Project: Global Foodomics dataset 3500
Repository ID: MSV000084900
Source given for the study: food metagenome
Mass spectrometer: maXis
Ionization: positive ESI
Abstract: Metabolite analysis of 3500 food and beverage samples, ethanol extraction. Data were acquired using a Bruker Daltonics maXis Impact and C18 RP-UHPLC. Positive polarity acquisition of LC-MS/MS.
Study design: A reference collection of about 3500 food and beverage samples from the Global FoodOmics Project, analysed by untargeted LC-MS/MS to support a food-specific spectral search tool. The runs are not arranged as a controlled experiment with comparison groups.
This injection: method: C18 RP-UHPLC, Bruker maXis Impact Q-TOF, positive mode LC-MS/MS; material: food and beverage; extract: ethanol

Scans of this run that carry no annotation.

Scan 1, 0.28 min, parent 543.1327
126.055 31
138.055 24
144.066 38
183.050 24
186.077 30
191.040 65
192.056 28
200.044 58
204.087 38
263.060 61
264.075 27
272.065 153
273.077 46
281.070 66
362.096 61
365.104 999
366.108 115
367.107 21
543.132 936

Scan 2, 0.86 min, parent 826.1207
188.070 247
189.074 43
203.052 21
205.098 137
206.101 26
540.011 21
622.030 999
623.032 131

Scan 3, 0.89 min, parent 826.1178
188.070 233
189.074 40
205.096 125
206.101 21
540.005 25
622.029 999
623.032 152
624.034 25
644.006 40

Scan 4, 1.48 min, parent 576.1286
105.034 124
174.023 50
180.065 66
192.032 189
210.045 288
218.011 149
228.054 224
236.023 444
254.033 999
255.037 132
272.045 286
278.035 44
296.043 31
309.096 31
327.101 239
328.104 43
345.114 198
346.114 40
353.084 51
358.056 39
371.092 79
397.071 361
398.075 94
415.082 676
416.083 161
453.027 56
471.037 36
510.045 33

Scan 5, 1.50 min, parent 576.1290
105.035 109
174.023 92
180.065 98
192.032 207
210.044 393
218.012 186
228.052 196
236.023 515
237.025 51
254.033 999
255.037 143
272.043 305
296.042 65
327.102 259
328.105 78
345.112 215
346.114 45
353.084 53
358.057 68
371.093 114
372.091 42
397.070 367
398.073 85
415.080 851
416.084 223
453.030 40
471.037 50
510.051 44

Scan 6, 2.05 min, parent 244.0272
122.061 188
134.060 377
135.067 195
136.072 79
146.059 166
163.064 163
164.070 999
165.077 79
170.059 149
197.071 398
198.073 48
215.081 452

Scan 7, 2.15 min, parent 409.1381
163.005 54
181.017 52
199.026 132
216.063 999
217.040 67
217.070 77
244.976 134
250.044 76
262.993 79
268.051 102
281.001 101
286.058 61

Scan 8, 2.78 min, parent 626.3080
456.991 22
477.995 21
478.991 37
540.009 41
541.008 114
542.006 27
559.017 43
622.028 51
623.031 999
624.033 252

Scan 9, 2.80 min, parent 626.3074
413.980 22
415.974 20
456.987 30
475.992 21
476.997 27
477.993 33
478.989 30
540.003 23
541.011 117
542.013 23
559.019 47
622.029 58
623.032 999
624.033 237

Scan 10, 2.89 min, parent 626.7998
167.078 53
175.119 203
213.086 49
226.085 89
241.082 91
243.108 64
258.109 46
271.175 49
337.113 47
354.146 44
368.228 48
369.141 142
369.234 56
385.254 455
386.256 130
438.159 59
466.153 80
483.186 110
513.314 182
514.314 65
541.014 60
542.014 115
560.018 57
611.241 96
622.033 70
623.032 614
624.034 999
625.037 191

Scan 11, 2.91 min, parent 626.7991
84.046 54
167.080 66
175.118 179
183.151 76
217.116 55
223.068 38
226.081 50
241.083 164
245.932 40
291.940 39
351.132 47
368.221 41
369.142 79
385.256 374
386.257 86
415.984 41
466.157 40
483.184 56
489.744 45
495.305 42
513.321 132
541.007 89
542.007 135
560.024 77
622.029 80
623.032 475
624.032 999
625.034 145

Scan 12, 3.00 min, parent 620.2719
269.935 33
287.946 30
289.942 76
290.927 36
291.939 33
311.948 36
329.959 32
331.955 99
333.948 30
351.960 88
353.956 52
373.967 48
391.973 28
393.970 222
395.970 30
411.981 28
413.978 154
415.971 152
455.986 208
457.985 59
475.993 236
477.989 400
478.990 39
540.006 999
541.009 103
558.017 362
559.016 47
602.020 30

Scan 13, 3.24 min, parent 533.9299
86.098 146
110.072 999
111.073 130
129.103 390
148.062 164
164.106 224
194.117 225
199.107 117
209.092 287
212.128 350
226.118 210
227.103 133
230.139 500
231.140 104
239.116 154
243.144 117
251.148 148
261.144 189
277.189 372
305.185 116
307.202 240
317.184 113
325.211 178
342.129 197
505.918 172
506.254 192
506.582 113
516.253 123

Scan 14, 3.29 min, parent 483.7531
72.083 179
118.087 514
150.091 327
153.066 133
180.102 300
189.121 237
195.112 394
198.112 275
216.123 516
225.122 348
228.135 204
234.134 179
243.134 350
278.150 505
279.149 154
290.147 138
306.144 999
307.148 236
308.162 382
318.145 428
319.147 138
336.155 593
337.157 238
354.166 523
372.180 164
405.214 354
435.224 299
453.236 136

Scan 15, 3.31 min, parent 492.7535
70.067 96
72.082 71
84.046 167
102.056 72
130.050 999
147.077 716
157.096 706
158.101 79
173.127 66
185.091 522
195.112 176
198.086 94
199.108 291
227.103 474
228.105 78
228.134 69
264.137 91
282.143 168
296.158 85
306.145 88
324.155 391
340.188 105
341.187 75
383.194 70
409.244 137
411.188 311
412.192 76
437.239 218

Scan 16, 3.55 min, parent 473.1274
108.044 426
122.059 94
123.115 53
124.038 131
134.058 59
145.047 66
153.040 134
156.009 296
156.075 999
157.078 98
216.119 201
218.019 209
236.029 56
244.092 59
245.099 77
252.085 97
254.096 54
270.092 57
286.088 307
287.091 67
311.076 754
312.078 144
318.059 231
353.087 432
354.089 69
383.093 58
437.107 65
473.126 859

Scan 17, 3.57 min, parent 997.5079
185.161 41
213.159 66
324.149 83
342.201 44
411.181 39
411.215 42
429.224 48
437.235 84
455.209 49
472.234 55
473.127 29
495.117 40
524.271 75
526.283 29
552.264 60
569.286 999
570.286 272
571.289 69
656.319 158
657.322 84
752.374 40
785.357 36
847.445 40
865.451 164
866.461 70
997.506 470

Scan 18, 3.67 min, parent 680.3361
91.056 53
119.051 51
129.102 230
136.076 999
137.079 122
143.117 91
169.133 48
171.113 50
215.138 354
227.112 78
233.094 57
239.114 58
239.148 188
240.133 222
241.137 49
244.139 53
250.119 148
257.123 68
257.161 84
286.176 93
292.131 103
299.140 77
343.233 130
351.169 59
367.209 55
368.193 57
441.179 69
630.289 56

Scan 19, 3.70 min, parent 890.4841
143.119 178
171.112 333
282.106 225
300.118 228
300.154 280
341.179 143
359.190 179
399.186 142
399.220 149
452.214 468
460.240 170
470.221 999
471.227 200
488.234 357
551.279 178
559.277 198
569.295 871
570.299 298
587.304 507
640.332 279
658.339 430
659.347 170
741.383 170
759.385 355
760.392 150
872.472 198
873.473 154
890.484 758

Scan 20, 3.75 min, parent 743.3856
129.102 68
136.076 192
143.117 116
147.075 168
169.136 136
181.097 89
197.129 65
200.104 66
201.088 77
215.140 104
217.121 59
218.115 69
226.118 91
227.105 112
233.129 340
244.129 999
245.134 71
261.120 114
292.127 83
328.224 103
363.176 64
504.246 90
524.320 104
528.271 80
621.373 72
658.323 172
658.829 156
659.328 75

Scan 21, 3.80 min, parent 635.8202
84.084 57
101.071 76
110.070 106
129.104 82
136.077 71
192.067 84
197.128 122
220.059 51
263.138 999
264.143 79
337.151 54
354.180 61
382.188 65
554.794 75
555.301 62
593.801 87
594.308 122
600.304 81
602.813 95
605.317 51
608.802 190
609.308 233
609.803 55
617.808 61
618.310 114
626.813 137
627.317 157
627.821 66

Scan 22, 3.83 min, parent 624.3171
393.969 23
475.993 24
477.990 42
540.005 104
558.017 37
622.029 999

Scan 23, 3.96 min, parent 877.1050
129.102 552
136.075 780
215.139 999
216.145 150
239.151 241
240.134 228
257.163 137
292.130 114
342.145 129
343.236 266
382.135 110
385.217 114
390.165 141
400.148 109
418.158 137
762.417 143
848.748 112
849.090 203
849.422 203
849.758 177
858.765 169
859.091 134
859.423 167
859.762 110
865.098 193
865.436 128
871.431 124
877.106 214

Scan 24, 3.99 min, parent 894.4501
72.083 49
86.098 73
148.059 96
155.082 119
185.164 93
213.160 77
247.129 303
256.130 103
284.124 911
285.127 118
360.211 74
369.212 203
370.216 47
397.208 587
398.211 110
468.284 83
496.274 235
496.738 49
497.279 88
514.755 59
643.329 999
644.334 367
645.336 90
742.401 90
744.379 54
867.940 62
885.447 49
886.453 53

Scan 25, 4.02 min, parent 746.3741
120.082 176
129.102 999
136.076 357
187.108 609
200.139 308
212.128 266
233.128 804
261.123 789
264.122 706
265.125 193
282.134 379
311.175 691
312.176 177
339.170 398
341.185 396
359.195 788
360.199 177
369.180 417
377.207 319
387.190 256
405.207 143
424.186 470
425.189 166
495.224 377
535.267 146
623.321 370
704.351 385
704.855 457

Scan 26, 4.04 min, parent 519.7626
70.068 50
84.081 41
104.055 57
129.103 58
130.066 50
132.079 43
144.079 84
146.060 282
147.060 34
159.090 189
179.117 34
183.149 143
188.071 999
189.073 186
205.097 220
207.111 47
210.115 48
211.104 52
211.143 56
246.132 63
255.134 36
294.147 93
311.165 40
312.154 41
318.180 43
415.233 37
439.221 43
462.238 38

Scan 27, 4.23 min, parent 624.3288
393.970 27
455.988 27
475.992 29
477.989 47
540.006 114
558.017 43
622.029 999

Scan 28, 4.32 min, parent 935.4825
334.102 6
370.127 6
447.192 6
483.213 6
770.403 6
773.425 7
788.418 14
789.420 8
845.446 11
853.927 5
917.467 27
918.480 13
919.478 6
935.483 999

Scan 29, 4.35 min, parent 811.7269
70.067 101
129.102 107
167.082 45
169.098 38
183.149 134
185.092 47
202.084 47
207.117 40
212.103 196
229.154 999
230.158 156
360.192 61
375.201 45
419.191 52
422.234 39
462.237 54
465.220 49
513.747 41
516.208 41
534.219 115
535.224 48
605.255 134
606.264 43
647.306 50
690.342 94
700.325 50
718.339 284
719.338 86

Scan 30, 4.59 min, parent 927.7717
70.067 75
159.091 114
183.149 450
184.152 63
188.070 450
189.076 61
205.096 265
211.144 386
212.102 195
212.146 55
318.182 183
415.234 999
416.237 288
417.240 53
534.219 51
546.273 65
605.256 101
683.270 86
713.281 103
718.343 146
719.339 60
731.293 55
796.350 67
826.364 145
827.369 91
844.370 82
845.395 50
880.394 75

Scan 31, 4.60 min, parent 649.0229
70.067 190
86.098 110
155.081 79
169.134 203
196.135 107
197.129 90
229.154 999
230.139 213
248.149 81
327.170 251
336.203 80
339.173 124
355.161 269
356.170 99
357.179 274
367.165 238
375.191 134
385.175 189
393.198 82
410.250 104
483.222 170
495.224 110
513.233 176
612.268 245
613.265 84
624.263 128
642.275 374
643.285 151

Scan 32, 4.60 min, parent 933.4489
120.081 117
159.096 120
169.097 88
183.148 543
188.071 348
205.097 337
211.144 321
212.101 384
219.112 88
318.181 185
415.233 999
416.237 223
683.276 96
713.270 96
718.347 101
731.293 100
826.355 147
827.365 116
844.388 100
906.750 179
907.412 158
916.751 96
917.098 111
917.410 88
922.759 89
923.094 95
923.431 130
929.427 112

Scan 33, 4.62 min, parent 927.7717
146.059 60
159.092 91
183.149 484
184.107 57
188.070 371
205.098 357
211.142 464
212.103 328
212.144 71
233.129 65
313.141 68
318.182 216
415.234 999
416.237 227
546.267 74
605.261 79
683.268 73
695.265 67
713.278 132
718.343 89
731.287 71
796.350 99
797.346 58
826.360 171
827.367 100
844.373 120
845.400 63
880.380 100

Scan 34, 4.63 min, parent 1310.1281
183.149 84
211.144 162
212.103 63
256.129 58
403.195 39
415.234 559
416.238 126
419.192 40
534.221 90
546.274 88
587.247 57
605.257 274
606.259 89
647.302 55
690.345 151
691.349 64
700.329 67
718.342 454
719.344 167
720.345 41
929.437 56
950.961 41
1102.519 44
1103.009 42
1139.572 46
1207.581 46
1208.583 43
1310.126 999

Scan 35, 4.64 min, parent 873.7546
70.068 231
129.101 101
136.076 107
141.104 98
159.092 193
169.099 93
183.149 734
188.071 999
189.073 122
205.097 455
211.144 459
212.103 297
256.128 99
318.180 301
415.234 942
416.237 211
419.194 98
465.223 147
513.746 100
516.208 107
534.221 197
587.244 94
605.257 404
606.252 125
690.348 193
700.331 104
718.341 530
719.346 189

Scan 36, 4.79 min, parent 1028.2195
230.137 177
327.171 197
342.238 493
355.165 224
357.182 344
367.164 333
375.190 155
385.176 408
483.223 237
495.224 195
513.233 321
612.268 349
624.267 205
642.278 582
643.279 211
681.418 239
681.922 151
987.049 356
987.548 356
988.054 179
993.051 194
993.550 230
1002.054 739
1002.553 999
1003.055 484
1003.557 193
1020.060 212
1020.565 269

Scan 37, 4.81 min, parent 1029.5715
230.138 345
327.171 401
342.239 734
355.164 441
357.181 679
367.164 479
375.192 238
385.175 674
483.223 440
495.226 281
513.234 576
612.267 579
624.268 324
642.277 874
643.283 297
681.420 312
681.921 245
987.043 366
987.549 389
988.052 249
993.046 237
993.548 245
995.600 256
1002.053 882
1002.555 999
1003.056 738
1003.557 295
1020.567 255

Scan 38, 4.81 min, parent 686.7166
86.098 516
169.133 468
183.149 999
194.117 290
197.129 293
211.145 521
230.139 465
258.110 288
327.170 667
339.167 294
342.238 497
355.165 718
357.179 948
367.167 679
375.193 444
376.213 273
385.176 611
403.185 297
404.729 347
483.224 493
495.224 288
513.231 461
612.268 743
613.270 300
642.277 965
643.284 287
654.375 316
683.400 397

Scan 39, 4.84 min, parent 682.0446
70.068 458
86.098 825
136.076 539
169.133 381
183.149 509
197.128 348
211.145 292
231.169 999
259.107 494
276.099 380
280.117 547
289.118 421
292.128 389
294.108 234
298.126 224
307.131 303
342.144 514
370.141 662
372.157 585
382.140 425
400.150 625
418.159 329
499.182 867
511.181 407
529.192 678
530.194 303
547.206 267
652.836 231

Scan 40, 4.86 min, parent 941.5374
136.075 770
169.133 318
181.097 384
183.147 167
197.129 238
211.144 218
231.170 223
258.107 185
264.132 127
275.102 182
292.129 999
293.132 173
310.211 158
324.228 120
326.170 116
421.171 739
422.176 249
441.308 340
442.307 122
617.294 182
730.372 192
730.952 256
731.456 157
825.956 196
826.456 142
882.496 178
883.000 109
941.537 732

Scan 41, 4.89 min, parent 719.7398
70.067 265
86.098 601
169.134 261
183.149 482
194.117 386
196.133 331
211.144 284
230.137 477
231.170 902
258.107 284
327.171 699
339.170 279
355.164 529
357.181 999
367.166 653
375.188 389
385.176 764
483.224 438
484.226 238
495.224 292
513.234 535
612.267 590
613.271 261
624.267 289
642.277 742
643.280 329
683.395 248
711.394 464

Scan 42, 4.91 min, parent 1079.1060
136.077 252
169.135 284
196.132 255
211.145 397
230.138 346
231.168 252
258.108 287
327.169 330
355.164 427
357.181 760
367.166 625
385.177 765
441.307 733
483.222 347
495.225 319
513.234 630
612.266 694
624.268 400
642.278 999
643.279 267
1036.586 260
1037.081 291
1051.590 644
1052.088 807
1052.595 543
1053.093 272
1070.100 258
1079.107 255

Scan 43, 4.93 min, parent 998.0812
101.072 187
136.076 268
169.134 122
197.129 144
211.144 155
230.114 156
231.170 131
249.160 309
258.108 435
277.156 202
292.130 172
314.171 116
405.214 708
406.215 125
421.171 187
441.308 298
506.262 131
534.256 586
535.261 163
730.382 124
730.953 174
731.454 142
843.461 229
882.498 125
882.999 170
883.498 131
939.541 133
998.078 999

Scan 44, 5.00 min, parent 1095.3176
101.072 292
120.082 220
136.075 999
183.147 258
197.126 227
226.119 239
235.144 250
244.091 287
265.157 305
275.139 397
292.129 466
389.183 324
405.216 409
428.215 314
464.755 247
530.338 270
536.235 339
649.318 260
761.430 236
761.935 216
907.492 337
928.501 428
929.508 287
1042.539 239
1081.555 447
1081.806 410
1082.063 297
1082.308 315

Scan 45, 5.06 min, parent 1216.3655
101.071 36
120.079 79
129.105 34
136.076 108
183.150 41
197.130 46
211.145 34
226.117 42
244.129 247
245.133 39
296.160 38
309.108 40
339.123 51
341.182 999
342.186 168
344.182 49
367.233 41
395.226 66
395.263 36
455.266 45
488.254 75
526.272 46
583.321 61
638.353 83
641.239 35
673.339 83
674.336 35
1202.619 41

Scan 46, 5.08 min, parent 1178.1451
70.067 118
120.081 329
136.075 246
169.135 193
183.149 190
197.128 206
203.103 134
211.144 157
226.120 152
231.098 198
244.129 315
245.131 139
292.129 158
323.172 118
326.172 124
341.183 999
342.185 197
342.239 171
395.229 197
526.271 179
583.323 122
638.352 120
673.340 143
681.419 257
681.922 273
1032.618 119
1052.622 210
1053.634 165

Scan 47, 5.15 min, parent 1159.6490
120.081 680
136.076 870
169.133 738
183.149 393
197.128 972
211.143 481
216.124 470
231.171 555
258.108 478
292.129 559
293.185 462
310.212 403
311.196 602
321.180 652
339.195 382
340.162 366
354.212 375
421.172 635
441.305 711
583.325 412
615.869 490
638.351 364
730.953 999
731.453 799
1094.672 567
1095.678 393
1151.693 971
1152.700 637

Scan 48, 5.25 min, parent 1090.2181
86.098 301
120.082 999
136.077 636
169.133 691
183.149 404
197.129 604
211.144 438
216.099 328
217.133 388
226.118 425
226.156 317
231.170 433
245.128 437
258.109 301
292.131 352
296.160 437
326.172 283
328.165 337
367.234 322
395.229 514
421.172 289
441.310 309
526.271 529
673.337 336
730.956 348
731.454 355
742.372 293
796.383 321

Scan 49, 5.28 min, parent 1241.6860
136.075 449
197.128 515
211.143 529
231.169 590
261.122 441
292.130 444
421.172 454
441.308 916
649.321 671
649.824 412
730.956 971
731.454 534
734.378 644
734.873 514
779.900 412
807.908 773
808.410 746
864.451 913
864.953 647
865.455 435
920.990 497
921.501 602
1094.670 520
1131.073 744
1131.579 788
1132.079 470
1151.693 999
1152.694 678

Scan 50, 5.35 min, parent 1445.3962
120.081 330
136.078 289
169.134 381
183.149 287
185.092 351
197.129 425
211.144 566
217.134 727
226.155 447
231.171 504
233.096 663
245.130 788
261.090 432
292.129 321
346.177 308
441.307 736
526.270 377
615.872 298
673.334 387
730.955 986
731.453 752
731.955 370
893.426 421
1094.675 553
1095.679 424
1151.693 999
1152.700 627
1218.595 418

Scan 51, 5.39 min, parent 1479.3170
136.076 297
169.136 311
211.142 306
217.132 372
231.169 397
245.130 283
328.165 292
441.307 873
583.323 281
649.301 374
730.952 860
731.457 666
731.954 351
742.449 303
1094.673 447
1095.672 375
1151.693 999
1152.698 637
1264.786 339
1300.662 284
1451.807 550
1452.300 629
1452.802 535
1453.302 408
1460.905 819
1461.899 595
1462.905 305
1479.322 496
